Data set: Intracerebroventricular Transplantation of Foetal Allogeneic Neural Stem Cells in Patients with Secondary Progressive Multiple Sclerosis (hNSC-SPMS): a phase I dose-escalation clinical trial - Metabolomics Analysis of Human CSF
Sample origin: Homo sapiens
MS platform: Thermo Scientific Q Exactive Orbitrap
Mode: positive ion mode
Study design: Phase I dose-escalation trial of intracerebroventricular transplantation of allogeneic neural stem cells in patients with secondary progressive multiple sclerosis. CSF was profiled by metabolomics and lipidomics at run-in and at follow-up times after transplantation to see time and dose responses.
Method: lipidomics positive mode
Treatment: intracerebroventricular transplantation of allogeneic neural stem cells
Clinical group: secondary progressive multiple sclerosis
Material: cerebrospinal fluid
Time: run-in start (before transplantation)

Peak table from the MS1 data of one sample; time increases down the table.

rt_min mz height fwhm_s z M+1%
0.28 290.977 1.6e5 10 - -
0.30 540.851 2.9e5 10 - -
0.30 496.929 2.9e5 11 - -
0.30 502.746 2.9e5 9 - -
0.30 866.753 2.9e5 7 - -
0.30 780.755 2.8e5 7 - -
0.30 646.785 2.4e5 7 - -
0.30 946.759 2.4e5 7 - -
0.30 506.824 2.3e5 12 - -
0.30 970.804 2.2e5 9 - -
0.30 306.906 2.2e5 10 - -
0.30 832.839 2.2e5 9 - -
0.30 498.926 2.2e5 9 - -
0.30 890.797 2.2e5 7 - -
0.30 600.806 2.1e5 7 - -
0.30 576.762 2.1e5 7 - -
0.30 222.972 2.0e5 9 - -
0.30 528.788 1.9e5 10 - -
0.30 588.827 1.9e5 7 - -
0.30 862.759 1.9e5 6 - -
0.30 886.803 1.7e5 6 - -
0.30 356.967 1.6e5 10 - -
0.30 217.006 1.6e5 11 - -
0.32 482.913 2.9e5 10 - -
0.32 400.889 2.9e5 12 - -
0.32 912.845 2.7e5 10 - -
0.32 210.050 2.7e5 14 - -
0.32 542.848 2.5e5 10 - -
0.32 666.752 2.4e5 7 - -
0.32 634.919 2.4e5 9 - -
0.32 584.749 2.4e5 11 - -
0.32 402.886 2.3e5 10 - -
0.32 910.848 2.3e5 9 - -
0.32 312.988 2.2e5 12 - -
0.32 152.022 2.2e5 7 - -
0.32 207.014 2.1e5 9 - -
0.32 482.867 2.1e5 11 - -
0.32 624.850 1.7e5 10 - -
0.32 748.756 1.6e5 9 - -
0.32 162.050 1.6e5 11 - -
0.32 231.022 1.4e5 14 - -
0.34 552.915 2.7e5 12 - -
0.34 606.796 2.7e5 10 - -
0.34 564.895 2.7e5 11 - -
0.34 772.801 2.4e5 5 - -
0.34 566.892 2.4e5 10 - -
0.34 506.912 2.3e5 5 - -
0.34 386.829 2.2e5 12 - -
0.34 602.976 2.1e5 5 - -
0.34 688.799 2.1e5 5 - -
0.34 510.945 2.1e5 11 - -
0.34 342.931 2.0e5 5 - -
0.34 552.832 1.7e5 5 - -
0.34 286.943 1.7e5 7 - -
0.34 200.040 1.6e5 7 - -
0.34 413.005 1.5e5 14 - -
0.34 495.008 1.5e5 12 - -
0.36 844.935 2.9e5 4 - -
0.36 231.665 2.7e5 7 - -
0.36 452.986 2.7e5 12 - -
0.36 508.934 2.7e5 6 - -
0.36 762.931 2.6e5 5 - -
0.36 554.999 2.5e5 5 - -
0.36 820.890 2.5e5 5 - -
0.36 698.995 2.4e5 5 - -
0.36 876.849 2.2e5 5 - -
0.36 426.930 2.2e5 6 - -
0.36 322.970 1.9e5 6 - -
0.36 328.998 1.8e5 5 - -
0.36 590.937 1.7e5 5 - -
0.36 887.045 1.6e5 6 - -
0.36 218.917 1.5e5 6 - -
0.38 500.991 2.9e5 7 - -
0.38 578.960 2.9e5 5 - -
0.38 554.942 2.6e5 6 - -
0.38 582.994 2.5e5 6 - -
0.38 948.983 2.5e5 7 - -
0.38 228.021 2.5e5 10 - -
0.38 726.935 2.5e5 5 - -
0.38 286.860 2.4e5 5 - -
0.38 418.988 2.4e5 6 - -
0.38 390.936 2.3e5 5 - -
0.38 694.984 2.3e5 7 - -
0.38 366.866 2.3e5 5 - -
0.38 530.898 2.2e5 5 - -
0.38 184.977 2.1e5 5 - -
0.38 664.997 1.9e5 6 - -
0.38 808.937 1.9e5 6 - -
0.38 250.177 1.9e5 19 - -
0.38 747.000 1.6e5 6 - -
0.38 236.998 1.6e5 9 - -
0.40 561.128 2.8e5 22 - -
0.40 341.033 2.0e5 5 - -
0.40 287.017 1.1e5 6 - -
0.42 441.224 1.9e5 10 - -
0.42 399.177 1.5e5 9 - -
0.42 286.996 1.5e5 10 - -
0.42 304.962 1.5e5 9 - -
0.42 423.213 1.4e5 15 - -
0.42 415.052 1.4e5 6 - -
